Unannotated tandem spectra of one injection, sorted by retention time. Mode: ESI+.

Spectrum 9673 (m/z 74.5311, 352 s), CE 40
55.0781 <64> 56.0502 <276> 57.0341 <84> 62.5249 <262> 63.0232 <305> 71.0294 <159> 71.5303 <999> 72.0285 <872>

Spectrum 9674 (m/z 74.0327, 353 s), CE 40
56.0501 <44> 62.0243 <395> 62.5248 <45> 63.0231 <53> 71.0295 <999> 71.5301 <165> 72.0285 <156>

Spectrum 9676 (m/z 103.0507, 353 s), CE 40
60.0812 <84> 61.0848 <90> 62.0243 <380> 71.0295 <999> 80.0351 <60> 82.0142 <317> 83.0151 <47> 100.0246 <372> 101.0258 <44> 103.0544 <36>

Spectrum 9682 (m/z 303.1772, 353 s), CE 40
154.9681 <30> 172.9766 <49> 190.9892 <62> 200.9728 <146> 201.9760 <29> 218.9835 <347> 219.9856 <94> 237.9730 <33> 261.0315 <115> 303.1782 <999>

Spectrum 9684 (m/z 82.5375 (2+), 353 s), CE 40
55.0548 <269> 62.0243 <461> 62.5250 <72> 63.0229 <50> 71.0295 <999> 71.5302 <195> 72.0282 <132> 80.0348 <37> 100.0245 <129>

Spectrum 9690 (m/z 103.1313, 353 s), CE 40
60.0812 <81> 61.0845 <88> 62.0243 <338> 71.0295 <999> 80.0347 <70> 82.0142 <305> 100.0245 <335> 101.0255 <37> 103.1315 <226>

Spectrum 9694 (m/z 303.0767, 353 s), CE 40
154.9679 <64> 172.9781 <148> 190.9888 <169> 200.9727 <327> 201.9744 <79> 218.9833 <999> 219.9848 <210> 237.9717 <83> 261.0305 <283> 262.0325 <65>

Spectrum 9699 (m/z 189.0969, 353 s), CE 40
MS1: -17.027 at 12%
68.9826 <519> 69.9834 <51> 86.9930 <999> 87.9938 <117> 105.0034 <737> 106.0044 <97> 123.0132 <47> 147.0500 <336> 148.0511 <52> 165.0620 <53>

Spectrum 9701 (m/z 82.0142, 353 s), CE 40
55.0547 <224> 62.0243 <479> 71.0295 <999> 80.0347 <39> 82.0142 <124>

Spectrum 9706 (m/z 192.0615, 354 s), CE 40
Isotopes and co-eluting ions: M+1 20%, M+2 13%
68.9826 <245> 82.0142 <213> 86.9931 <152> 100.0245 <172> 110.0089 <411> 128.0192 <999> 129.0200 <148> 146.0305 <79> 147.0503 <90> 170.0655 <78>

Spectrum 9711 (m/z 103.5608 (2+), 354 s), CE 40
60.0814 <122> 61.0846 <97> 62.0243 <396> 63.0231 <68> 71.0296 <999> 71.5302 <195> 72.0283 <151> 80.0345 <82> 82.0142 <275> 100.0246 <324>

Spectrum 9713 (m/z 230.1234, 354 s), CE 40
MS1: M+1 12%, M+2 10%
68.9827 <577> 82.0136 <180> 86.9931 <999> 105.0034 <588> 110.0084 <219> 128.0194 <562> 129.0400 <137> 147.0507 <909> 165.0604 <174> 170.0666 <231>

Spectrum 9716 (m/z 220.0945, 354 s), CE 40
58.9538 <241> 76.9644 <999> 94.9743 <165> 99.9802 <297> 117.9903 <559> 136.0006 <189> 137.0211 <430> 155.0327 <375> 160.0368 <187> 178.0466 <225>

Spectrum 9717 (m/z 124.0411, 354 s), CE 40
83.0153 <649> 84.0113 <468> 100.0242 <155> 101.0254 <916> 102.0220 <999> 106.0728 <184> 107.0791 <165> 119.0354 <164> 120.0322 <148> 124.0388 <450>

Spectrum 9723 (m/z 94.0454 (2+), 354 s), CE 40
62.0243 <623> 62.5250 <104> 63.0230 <76> 71.0296 <999> 71.5302 <196> 72.0283 <146> 82.0142 <105> 100.0246 <75>

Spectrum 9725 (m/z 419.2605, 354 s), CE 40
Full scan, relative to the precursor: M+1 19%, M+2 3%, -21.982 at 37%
303.0484 <10> 419.2607 <999>

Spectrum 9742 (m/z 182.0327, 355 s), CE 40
58.9539 <238> 58.9983 <336> 82.0142 <508> 99.9801 <572> 100.0244 <630> 105.0337 <640> 113.9638 <457> 117.0396 <452> 117.9905 <999> 136.0009 <298>

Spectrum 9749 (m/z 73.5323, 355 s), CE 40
55.0548 <78> 56.0500 <77> 62.0243 <381> 62.5251 <46> 71.0295 <999> 71.5302 <175> 72.0284 <100>

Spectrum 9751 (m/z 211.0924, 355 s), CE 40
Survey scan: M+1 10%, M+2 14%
68.9826 <512> 82.0139 <222> 86.9930 <719> 100.0246 <110> 105.0034 <396> 110.0087 <374> 128.0191 <999> 129.0203 <129> 147.0500 <655> 165.0616 <102>

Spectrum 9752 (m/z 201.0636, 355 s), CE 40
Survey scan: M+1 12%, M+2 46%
58.9538 <240> 58.9984 <164> 76.9643 <500> 99.9800 <478> 117.0396 <201> 117.9904 <822> 136.0005 <270> 137.0215 <178> 155.0437 <221> 156.0383 <999>

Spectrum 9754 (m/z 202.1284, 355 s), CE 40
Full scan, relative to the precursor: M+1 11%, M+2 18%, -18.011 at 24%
58.9983 <160> 78.9617 <161> 99.0291 <101> 101.9773 <154> 117.0399 <180> 118.0650 <107> 119.0549 <117> 119.9877 <278> 137.9993 <103> 156.0384 <999>

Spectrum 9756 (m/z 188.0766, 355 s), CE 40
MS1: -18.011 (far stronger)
68.9826 <520> 86.9930 <999> 105.0034 <776> 123.0142 <55> 128.0188 <112> 129.0403 <47> 146.0310 <83> 146.0604 <108> 147.0500 <421> 165.0620 <65>

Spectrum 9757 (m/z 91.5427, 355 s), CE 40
65.0392 <999> 71.0291 <290> 73.0473 <806> 82.0140 <856>

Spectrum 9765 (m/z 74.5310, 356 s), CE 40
56.0500 <327> 57.0341 <196> 57.1929 <89> 62.5252 <478> 63.0230 <278> 71.0297 <287> 71.5302 <999> 72.0283 <880>

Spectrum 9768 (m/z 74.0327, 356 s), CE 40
56.0499 <81> 62.0243 <425> 62.5249 <97> 63.0233 <71> 71.0296 <999> 71.5303 <180> 72.0282 <145>

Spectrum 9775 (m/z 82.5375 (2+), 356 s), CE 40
55.0548 <394> 62.0243 <394> 62.5249 <61> 63.0229 <44> 71.0295 <999> 71.5302 <190> 72.0282 <111> 80.0346 <37> 100.0246 <109>

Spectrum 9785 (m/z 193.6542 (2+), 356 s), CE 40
121.5838 <164> 129.0200 <242> 130.0170 <267> 135.0437 <398> 163.0389 <211> 165.0883 <225> 170.6382 <999> 171.1406 <312> 171.6386 <173> 179.6433 <343>

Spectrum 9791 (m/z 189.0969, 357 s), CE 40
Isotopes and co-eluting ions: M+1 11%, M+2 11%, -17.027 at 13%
68.9826 <557> 69.9833 <59> 86.9930 <999> 87.9939 <141> 105.0034 <759> 106.0042 <101> 123.0139 <47> 147.0501 <376> 148.0514 <64> 165.0603 <68>

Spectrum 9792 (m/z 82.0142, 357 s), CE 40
55.0548 <379> 62.0243 <463> 71.0296 <999> 80.0348 <44> 82.0142 <114>

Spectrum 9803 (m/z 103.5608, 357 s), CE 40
58.0658 <50> 60.0813 <231> 61.0846 <204> 62.0243 <473> 71.0295 <999> 72.0281 <153> 80.0359 <93> 82.0141 <323> 100.0246 <358> 101.0258 <60>

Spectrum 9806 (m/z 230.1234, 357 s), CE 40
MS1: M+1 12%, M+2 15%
68.9826 <601> 82.0141 <110> 86.9931 <999> 105.0032 <628> 110.0090 <182> 128.0195 <478> 129.0202 <124> 147.0494 <890> 170.0658 <196> 213.2597 <146>

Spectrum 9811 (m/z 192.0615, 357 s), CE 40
68.9828 <211> 82.0144 <223> 86.9930 <116> 100.0243 <184> 110.0088 <443> 128.0191 <999> 129.0199 <107> 131.9288 <62> 146.0302 <52> 170.0663 <56>

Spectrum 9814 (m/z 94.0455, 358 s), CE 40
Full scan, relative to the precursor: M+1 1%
62.0243 <566> 63.0230 <72> 71.0295 <999> 72.0282 <145> 82.0142 <100>

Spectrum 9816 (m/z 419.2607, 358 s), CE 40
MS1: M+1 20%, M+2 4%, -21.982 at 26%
177.0881 <6> 419.2606 <999>

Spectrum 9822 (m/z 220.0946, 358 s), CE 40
58.9539 <244> 76.9643 <999> 94.9753 <161> 99.9798 <272> 117.9903 <491> 136.0013 <221> 137.0211 <440> 155.0323 <427> 160.0374 <190> 178.0493 <213>

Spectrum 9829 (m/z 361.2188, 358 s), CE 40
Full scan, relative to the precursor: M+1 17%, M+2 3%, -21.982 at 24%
80.9479 <5> 361.2187 <999>

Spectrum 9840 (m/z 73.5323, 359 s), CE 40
55.0549 <112> 56.0501 <104> 57.0339 <36> 62.0244 <359> 71.0295 <999> 71.5303 <153> 72.0282 <117>

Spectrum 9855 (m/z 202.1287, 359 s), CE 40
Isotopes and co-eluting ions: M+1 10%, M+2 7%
58.9984 <142> 78.9615 <115> 101.9771 <113> 117.0392 <130> 118.0649 <96> 118.9911 <90> 119.0555 <89> 119.0734 <99> 119.9874 <213> 156.0384 <999>

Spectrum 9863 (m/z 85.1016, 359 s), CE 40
58.0659 <532> 69.0704 <999>

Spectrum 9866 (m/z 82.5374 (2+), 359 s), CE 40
55.0548 <681> 62.0243 <364> 62.5249 <45> 63.0227 <31> 71.0295 <999> 71.5302 <170> 72.0282 <134> 100.0246 <106>

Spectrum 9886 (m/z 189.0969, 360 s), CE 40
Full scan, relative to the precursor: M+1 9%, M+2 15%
68.9826 <524> 69.9835 <64> 86.9930 <999> 87.9937 <121> 105.0034 <723> 106.0043 <110> 123.0139 <57> 147.0500 <345> 149.0231 <565> 165.0617 <64>

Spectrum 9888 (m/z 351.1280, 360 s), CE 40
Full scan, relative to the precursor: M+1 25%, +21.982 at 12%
165.0405 <243> 235.0082 <999> 253.0192 <362> 291.0694 <460> 309.0805 <268> 320.2431 <195> 322.2563 <683> 323.2597 <394> 340.2701 <417> 341.2721 <218>

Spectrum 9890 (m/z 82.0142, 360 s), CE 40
53.0030 <32> 55.0548 <784> 62.0243 <367> 71.0296 <999> 80.0351 <38> 80.0577 <38> 82.0140 <92>

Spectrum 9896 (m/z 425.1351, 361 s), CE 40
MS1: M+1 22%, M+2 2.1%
59.0494 <6> 326.2085 <5> 344.2127 <14> 362.2297 <30> 363.2310 <11> 425.1339 <999>

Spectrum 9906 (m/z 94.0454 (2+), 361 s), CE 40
62.0243 <573> 62.5249 <98> 63.0230 <78> 71.0295 <999> 71.5302 <195> 72.0282 <136> 80.0348 <30> 82.0141 <106> 100.0245 <77>

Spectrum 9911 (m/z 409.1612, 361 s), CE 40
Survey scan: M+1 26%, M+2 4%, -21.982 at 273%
289.1029 <7> 409.1613 <999>

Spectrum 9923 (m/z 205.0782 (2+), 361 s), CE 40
91.0543 <171> 93.0701 <681> 118.0448 <170> 121.0647 <999> 126.0416 <197> 145.0506 <255> 149.0231 <349> 154.0544 <282> 179.0549 <476> 221.0657 <260>

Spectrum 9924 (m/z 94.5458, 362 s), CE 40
62.0243 <522> 63.0230 <98> 67.0546 <31> 71.0295 <999> 72.0282 <183> 80.0349 <31> 82.0141 <100>

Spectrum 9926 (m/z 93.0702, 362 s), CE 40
62.0243 <486> 71.0295 <999> 77.0389 <41> 80.0347 <33> 82.0141 <93> 91.0545 <76> 93.0701 <54>

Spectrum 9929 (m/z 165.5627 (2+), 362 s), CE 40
69.0340 <124> 93.0700 <237> 101.0085 <142> 117.0389 <261> 118.0440 <131> 120.0808 <999> 121.0648 <391> 126.0410 <174> 149.0223 <117> 179.0549 <214>

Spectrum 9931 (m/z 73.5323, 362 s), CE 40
55.0547 <188> 56.0498 <242> 62.0243 <330> 62.5251 <51> 63.0232 <53> 71.0295 <999> 71.5303 <148> 72.0285 <69>

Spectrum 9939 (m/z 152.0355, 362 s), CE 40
69.9834 <396> 70.9801 <387> 83.0150 <407> 84.0116 <396> 101.0255 <387> 102.0220 <312> 111.0099 <387> 112.0061 <308> 129.0204 <999> 130.0166 <843>

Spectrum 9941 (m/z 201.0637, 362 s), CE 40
58.9539 <160> 76.9642 <320> 99.9801 <282> 117.9905 <574> 136.0010 <189> 137.0217 <113> 155.0471 <315> 156.0383 <999> 179.0547 <269> 197.0649 <114>

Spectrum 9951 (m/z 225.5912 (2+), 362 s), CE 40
91.0545 <822> 93.0701 <514> 102.1280 <128> 121.0647 <999> 132.0410 <132> 145.0504 <262> 154.0545 <360> 179.0545 <283> 221.0652 <265> 233.0664 <144>

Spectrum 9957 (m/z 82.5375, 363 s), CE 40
53.0391 <40> 55.0548 <999> 62.0243 <265> 71.0295 <732> 72.0282 <84>

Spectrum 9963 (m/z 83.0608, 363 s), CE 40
53.0028 <61> 55.0548 <999> 56.0497 <30> 56.0581 <39> 62.0243 <284> 63.0231 <45> 71.0295 <675> 72.0282 <115>

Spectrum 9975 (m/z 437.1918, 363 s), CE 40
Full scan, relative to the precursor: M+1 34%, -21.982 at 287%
57.0699 <10> 86.0964 <9> 376.2544 <37> 377.2560 <21> 437.1921 <999>

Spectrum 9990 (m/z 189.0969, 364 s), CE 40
68.9826 <526> 86.9930 <999> 87.9938 <95> 105.0033 <771> 106.0041 <64> 123.0143 <58> 147.0497 <344> 148.0510 <57> 149.0221 <181> 165.0608 <65>

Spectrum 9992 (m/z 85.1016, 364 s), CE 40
57.0342 <999> 58.0656 <547> 67.0537 <468> 69.0701 <947>

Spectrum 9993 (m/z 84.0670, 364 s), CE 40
53.0029 <803> 56.0501 <592> 56.0583 <999> 63.0233 <310> 72.0283 <954>

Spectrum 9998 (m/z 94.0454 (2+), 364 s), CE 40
62.0243 <509> 62.5250 <89> 63.0229 <59> 71.0296 <999> 71.5302 <192> 72.0283 <159> 80.0349 <36> 82.0142 <94> 82.5376 <33> 100.0246 <75>

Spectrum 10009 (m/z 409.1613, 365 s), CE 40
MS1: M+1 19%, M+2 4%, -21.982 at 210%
289.1053 <6> 409.1613 <999>

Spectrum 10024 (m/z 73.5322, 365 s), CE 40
55.0183 <127> 55.0548 <519> 56.0499 <550> 62.0244 <400> 71.0295 <999>

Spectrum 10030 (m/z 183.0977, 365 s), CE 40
56.9426 <276> 72.9374 <179> 82.0142 <188> 97.9689 <280> 100.0244 <196> 105.0335 <656> 113.9637 <999> 117.0398 <160> 119.9875 <152> 141.9579 <340>

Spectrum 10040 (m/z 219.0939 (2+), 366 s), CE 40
91.0546 <182> 107.0857 <999> 135.0802 <991> 152.0574 <353> 161.0620 <253> 193.0709 <463> 211.0821 <184> 219.0971 <467> 235.0815 <332> 247.0811 <135>

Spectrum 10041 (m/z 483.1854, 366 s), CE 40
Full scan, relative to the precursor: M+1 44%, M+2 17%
101.0087 <176> 119.0855 <696> 129.0030 <180> 147.0134 <108> 157.0344 <109> 169.0342 <122> 215.0395 <701> 349.1124 <999> 350.1147 <215> 483.1838 <251>

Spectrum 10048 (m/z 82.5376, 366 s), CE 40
53.0394 <46> 55.0548 <999> 62.0243 <115> 71.0296 <379> 72.0284 <36> 80.0584 <32>

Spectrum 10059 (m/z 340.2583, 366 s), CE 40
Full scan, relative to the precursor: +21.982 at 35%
69.0704 <243> 89.0601 <208> 96.0810 <483> 113.1077 <208> 114.0916 <551> 209.1647 <432> 227.1740 <208> 299.1752 <469> 322.2496 <630> 340.2632 <999>

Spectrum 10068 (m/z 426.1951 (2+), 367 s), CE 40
119.0856 <521> 135.0800 <243> 136.0363 <246> 139.1118 <237> 158.0497 <798> 185.1177 <236> 203.1274 <784> 225.0863 <999> 225.5861 <307> 292.1224 <367>

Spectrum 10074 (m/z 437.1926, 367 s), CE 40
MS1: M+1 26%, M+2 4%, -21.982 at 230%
303.1196 <16> 437.1924 <999>

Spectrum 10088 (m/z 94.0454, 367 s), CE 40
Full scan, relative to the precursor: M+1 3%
62.0243 <418> 63.0230 <57> 67.0546 <45> 71.0295 <999> 72.0282 <129> 80.0349 <35> 82.0141 <63>

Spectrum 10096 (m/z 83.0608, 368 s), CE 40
53.0028 <64> 53.0390 <31> 55.0548 <999> 56.0579 <49> 62.0243 <91> 71.0295 <249> 72.0281 <31>

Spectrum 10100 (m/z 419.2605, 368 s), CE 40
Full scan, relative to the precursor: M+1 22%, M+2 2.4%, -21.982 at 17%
177.0877 <8> 419.2606 <999>

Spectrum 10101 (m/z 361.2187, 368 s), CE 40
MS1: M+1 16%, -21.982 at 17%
244.2089 <7> 256.2619 <6> 259.2310 <6> 300.2866 <15> 361.2177 <999>

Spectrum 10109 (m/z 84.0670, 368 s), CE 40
53.0028 <939> 55.0549 <417> 56.0500 <708> 56.0582 <999> 63.0234 <375>

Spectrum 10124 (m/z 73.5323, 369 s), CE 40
55.0548 <558> 56.0500 <999> 57.0341 <172> 62.0243 <276> 71.0296 <580>

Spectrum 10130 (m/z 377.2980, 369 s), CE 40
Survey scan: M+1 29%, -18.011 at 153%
119.0854 <59> 145.1002 <79> 203.1737 <70> 217.1880 <88> 231.2043 <66> 243.2049 <72> 341.2761 <65> 359.2873 <999> 360.2907 <219> 377.2968 <329>

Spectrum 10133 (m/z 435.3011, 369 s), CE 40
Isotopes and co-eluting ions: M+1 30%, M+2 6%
380.2508 <37> 381.2538 <19> 398.2605 <28> 399.2697 <15> 416.2766 <13> 417.2799 <15> 435.3049 <999>

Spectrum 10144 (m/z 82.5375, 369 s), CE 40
53.0390 <40> 55.0548 <999> 62.0243 <64> 71.0296 <179> 80.0584 <38>

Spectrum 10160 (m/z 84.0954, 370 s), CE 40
53.0030 <999> 55.0548 <485> 56.0503 <735> 56.0580 <518> 72.0285 <374>

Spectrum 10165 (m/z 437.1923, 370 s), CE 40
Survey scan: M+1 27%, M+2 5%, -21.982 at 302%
303.1194 <15> 437.1920 <999>

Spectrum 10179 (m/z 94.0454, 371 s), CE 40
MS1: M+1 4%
62.0243 <364> 63.0230 <46> 67.0547 <91> 71.0295 <999> 72.0283 <131> 80.0349 <34> 82.0140 <63>

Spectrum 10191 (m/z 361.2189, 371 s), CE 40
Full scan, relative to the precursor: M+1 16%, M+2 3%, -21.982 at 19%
300.2884 <8> 361.2183 <999>

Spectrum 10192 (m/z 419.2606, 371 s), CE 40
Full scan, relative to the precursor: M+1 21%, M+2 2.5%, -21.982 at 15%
70.0656 <11> 146.1167 <6> 177.0902 <6> 312.3259 <9> 356.3518 <26> 357.3556 <10> 419.2608 <999>

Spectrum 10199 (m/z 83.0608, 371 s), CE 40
53.0028 <65> 53.0392 <31> 55.0548 <999> 56.0500 <33> 56.0582 <52> 62.0244 <58> 71.0295 <165> 72.0285 <41> 83.0606 <33>

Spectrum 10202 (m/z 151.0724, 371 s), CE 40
68.9826 <485> 82.0141 <478> 84.0560 <171> 86.9930 <263> 100.0245 <437> 105.0035 <79> 110.0087 <412> 128.0191 <999> 129.0202 <128> 151.0725 <746>

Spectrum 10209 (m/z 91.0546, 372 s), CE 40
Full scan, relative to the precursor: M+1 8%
65.0391 <175> 65.9583 <8> 73.0469 <12> 91.0545 <999>

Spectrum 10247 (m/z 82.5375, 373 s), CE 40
53.0392 <37> 55.0548 <999> 71.0296 <100>

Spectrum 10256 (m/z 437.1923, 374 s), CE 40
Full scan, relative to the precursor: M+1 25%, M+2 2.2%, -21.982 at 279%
303.1188 <14> 437.1916 <999>

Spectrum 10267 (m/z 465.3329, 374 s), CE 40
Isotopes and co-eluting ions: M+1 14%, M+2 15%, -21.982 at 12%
80.0500 <324> 86.0971 <287> 104.1072 <285> 112.8960 <463> 184.0745 <800> 404.6693 <319> 426.8850 <277> 465.3351 <999>

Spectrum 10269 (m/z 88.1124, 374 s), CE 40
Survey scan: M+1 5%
55.0546 <17> 60.0451 <10> 70.0655 <26> 72.0447 <66> 88.1123 <999>

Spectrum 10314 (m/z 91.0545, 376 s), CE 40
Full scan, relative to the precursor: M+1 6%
65.0391 <171> 73.0467 <11> 91.0545 <999>

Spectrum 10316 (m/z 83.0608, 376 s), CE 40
53.0026 <74> 53.0390 <35> 55.0547 <999> 56.0578 <40> 71.0294 <40>

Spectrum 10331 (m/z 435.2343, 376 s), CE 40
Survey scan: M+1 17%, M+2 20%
86.0960 <32> 119.0857 <141> 244.2979 <23> 435.2367 <999>

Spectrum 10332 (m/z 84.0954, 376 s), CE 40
53.0028 <999> 56.0499 <604> 56.0582 <682>

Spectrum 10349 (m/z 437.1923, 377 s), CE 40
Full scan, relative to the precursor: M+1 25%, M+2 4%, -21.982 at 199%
303.1185 <20> 437.1917 <999>

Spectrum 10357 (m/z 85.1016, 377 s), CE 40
57.0703 <831> 69.0338 <999>

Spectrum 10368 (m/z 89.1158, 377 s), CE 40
72.0448 <999> 72.0811 <106> 72.9377 <65> 77.9992 <43> 89.1160 <897>

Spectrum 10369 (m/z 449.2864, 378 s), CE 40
50.0375 <532> 85.0290 <417> 337.2329 <999>

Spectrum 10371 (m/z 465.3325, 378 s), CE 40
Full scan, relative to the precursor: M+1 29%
80.0496 <999> 89.0599 <458> 112.8951 <542> 184.0723 <674>

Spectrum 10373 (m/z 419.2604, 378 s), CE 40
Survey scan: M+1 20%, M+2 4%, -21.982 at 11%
418.3951 <6> 419.2606 <999>

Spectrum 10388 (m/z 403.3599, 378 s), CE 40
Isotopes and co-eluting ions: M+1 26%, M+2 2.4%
57.0704 <36> 85.0287 <999> 105.0700 <33> 129.0181 <128> 139.0024 <50> 147.1203 <30> 157.0130 <52> 185.0807 <64> 341.2664 <46> 403.3601 <602>

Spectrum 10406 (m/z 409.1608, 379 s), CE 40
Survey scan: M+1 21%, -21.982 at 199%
57.9120 <6> 84.0808 <10> 303.0495 <12> 363.2488 <9> 409.1602 <999>

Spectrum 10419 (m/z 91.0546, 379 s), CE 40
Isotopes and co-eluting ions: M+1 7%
65.0391 <178> 73.0467 <14> 91.0545 <999>

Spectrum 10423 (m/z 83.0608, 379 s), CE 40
53.0028 <75> 55.0548 <999> 56.0501 <40> 56.0581 <40> 71.0295 <36>

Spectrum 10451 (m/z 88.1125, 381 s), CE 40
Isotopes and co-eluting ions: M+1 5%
55.0549 <16> 60.0447 <7> 70.0655 <25> 72.0449 <59> 88.1124 <999>

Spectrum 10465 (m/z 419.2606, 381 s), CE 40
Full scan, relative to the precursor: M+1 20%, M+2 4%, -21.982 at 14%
177.0884 <6> 419.2609 <999>

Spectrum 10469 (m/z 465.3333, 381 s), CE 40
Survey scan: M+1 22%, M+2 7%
80.0497 <999> 114.8925 <445> 184.0727 <431> 280.7229 <529> 303.0464 <909> 325.2728 <879> 403.0207 <394>

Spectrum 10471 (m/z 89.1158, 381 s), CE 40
72.0448 <999> 72.0813 <128> 89.1159 <696>

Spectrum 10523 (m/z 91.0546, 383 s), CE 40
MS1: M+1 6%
63.0795 <8> 65.0391 <188> 65.0978 <9> 70.9044 <9> 73.0469 <10> 91.0545 <999>

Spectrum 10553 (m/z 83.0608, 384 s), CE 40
53.0026 <61> 55.0547 <999> 56.0501 <35> 56.0582 <33>

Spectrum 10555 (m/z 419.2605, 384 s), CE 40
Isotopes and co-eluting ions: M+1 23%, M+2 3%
177.0882 <6> 419.2605 <999>

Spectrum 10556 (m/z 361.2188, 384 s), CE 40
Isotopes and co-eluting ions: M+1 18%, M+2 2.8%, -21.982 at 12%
129.0180 <6> 361.2184 <999>

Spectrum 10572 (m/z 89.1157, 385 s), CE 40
72.0448 <999> 72.0807 <59> 89.1159 <782>

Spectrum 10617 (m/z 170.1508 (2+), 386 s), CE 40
69.0703 <890> 83.0858 <194> 97.0649 <236> 100.0759 <233> 111.1168 <231> 114.0913 <180> 125.1128 <188> 135.1166 <518> 153.1272 <580> 170.1536 <999>

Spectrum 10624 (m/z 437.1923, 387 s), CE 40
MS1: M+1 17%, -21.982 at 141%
57.0703 <6> 85.0105 <5> 123.0789 <6> 133.0856 <5> 239.1486 <12> 266.2827 <13> 284.2913 <8> 303.1185 <10> 393.2553 <6> 437.1910 <999>

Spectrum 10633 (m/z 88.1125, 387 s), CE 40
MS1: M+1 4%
55.0548 <16> 60.0449 <8> 70.0655 <28> 72.0448 <62> 88.1123 <999>

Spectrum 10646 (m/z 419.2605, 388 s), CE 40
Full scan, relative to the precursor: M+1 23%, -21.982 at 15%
419.2606 <999> 419.4686 <7>

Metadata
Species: Homo sapiens
Instrument: Thermo Q Exactive HF-X Orbitrap
Material: gastric cancer cells
Strain: SNU-668 Erastin-resistant
Genotype: non-targeting control shRNA
Method: positive ion mode
Sample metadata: treatment: Control; sample source: NC6
Dataset: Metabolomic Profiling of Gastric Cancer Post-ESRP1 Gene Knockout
